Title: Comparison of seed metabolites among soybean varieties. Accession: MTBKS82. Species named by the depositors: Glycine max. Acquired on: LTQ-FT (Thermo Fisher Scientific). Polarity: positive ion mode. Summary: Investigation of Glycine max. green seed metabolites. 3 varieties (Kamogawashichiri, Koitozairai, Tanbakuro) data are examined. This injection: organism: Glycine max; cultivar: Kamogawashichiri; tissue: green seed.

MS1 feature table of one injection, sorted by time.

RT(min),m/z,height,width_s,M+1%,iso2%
34.47,773.266,3.3e3,52,-,-
34.47,774.163,2.0e3,20,-,-
34.47,609.228,1.2e3,13,-,-
34.47,981.068,1.0e3,25,-,-
34.51,980.910,4.6e3,29,-,-
34.51,773.614,1.9e3,13,-,-
34.51,773.724,1.5e3,15,-,-
34.51,966.838,1.4e3,13,-,-
34.54,1211.815,4.5e3,22,-,-
34.54,715.508,2.1e3,18,-,-
34.54,1118.779,1.8e3,10,-,-
34.54,810.460,1.3e3,15,-,-
34.58,1197.053,4.2e3,16,-,-
34.58,378.015,3.2e3,112,-,-
34.58,377.041,2.4e3,12,-,-
34.61,1197.310,5.8e3,14,-,-
34.61,1142.347,4.6e3,22,-,-
34.61,1153.951,3.8e3,14,-,-
34.61,1211.067,3.5e3,27,177,-
34.61,307.821,3.5e3,16,80,-
34.61,1119.756,2.3e3,12,-,-
34.61,308.156,1.8e3,10,-,-
34.61,772.920,1.8e3,17,-,-
34.61,924.230,1.6e3,20,-,-
34.61,307.845,1.3e3,10,-,-
34.64,461.716,6.8e3,16,47,-
34.64,308.169,4.6e3,12,-,-
34.64,307.824,4.4e3,8,64,-
34.64,378.038,3.9e3,18,-,-
34.64,462.258,3.1e3,18,-,-
34.64,378.030,2.4e3,36,-,-
34.64,381.036,2.0e3,29,-,-
34.64,461.688,2.0e3,12,-,-
34.64,461.784,1.8e3,12,-,-
34.68,1384.747,6.4e3,10,168,-
34.68,924.620,5.4e3,14,-,-
34.68,307.838,5.2e3,16,54,-
34.68,461.760,5.2e3,14,56,-
34.68,461.723,4.9e3,16,60,-
34.68,1211.313,4.8e3,14,-,-
34.68,1142.546,4.4e3,14,-,-
34.68,461.709,4.4e3,10,45,-
34.68,307.831,2.5e3,8,73,-
34.68,924.306,2.5e3,10,159,-
34.68,307.829,2.1e3,12,91,-
34.68,307.810,1.5e3,10,-,-
34.68,307.817,1.2e3,12,-,-
34.71,595.288,4.8e3,18,-,-
34.71,923.196,2.5e3,10,116,-
34.71,307.840,2.2e3,8,-,-
34.74,230.866,1.7e3,10,-,-
34.81,969.452,3.2e3,20,-,-
34.81,980.124,1.8e3,32,-,-
34.84,967.685,2.7e3,58,-,-
34.84,981.122,2.7e3,20,-,-
34.84,1101.529,1.8e3,41,-,-
34.84,376.048,1.7e3,70,-,-
34.87,1039.548,5.1e3,11,-,-
34.87,773.576,3.9e3,15,-,-
34.87,1118.772,3.2e3,20,-,-
34.87,966.722,3.1e3,38,-,-
34.87,773.709,3.1e3,44,-,-
34.87,773.667,2.0e3,97,-,-
34.87,773.997,1.4e3,24,-,-
34.91,784.712,6.0e3,36,-,-
34.91,784.891,3.0e3,32,-,-
34.91,980.342,2.3e3,21,-,-
34.91,981.035,2.3e3,19,-,-
34.91,773.613,2.0e3,25,-,-
34.91,392.272,1.9e3,18,-,-
34.91,773.216,1.7e3,30,-,-
34.91,773.413,1.6e3,32,130,-
34.91,625.247,1.5e3,15,-,-
34.91,715.576,1.2e3,16,-,-
34.95,967.435,7.3e3,23,-,-
34.95,773.175,4.0e3,31,-,-
34.95,784.935,4.0e3,29,-,-
34.95,785.133,3.8e3,36,-,-
34.95,966.251,3.3e3,84,39,-
34.95,1287.911,3.2e3,28,132,-
34.95,773.194,2.8e3,29,70,-
34.95,981.227,2.7e3,29,-,-
34.95,981.257,2.7e3,16,-,-
34.95,784.335,2.2e3,64,50,-
34.95,966.153,2.1e3,32,-,-
34.95,773.793,2.1e3,27,-,-
34.95,1102.752,2.0e3,32,-,-
34.95,772.973,1.9e3,94,126,-
34.95,981.663,1.8e3,32,-,-
34.95,966.088,1.8e3,26,-,-
34.95,380.021,1.5e3,18,-,-
34.95,391.284,1.3e3,14,-,-
34.99,784.732,6.1e3,17,-,-
34.99,784.976,5.3e3,44,-,-
34.99,476.288,4.8e3,9,-,-
34.99,824.777,2.8e3,16,-,-
34.99,1307.250,2.4e3,30,-,-
34.99,966.055,2.1e3,23,84,-
34.99,785.090,1.9e3,32,-,-
34.99,392.266,1.8e3,27,-,-
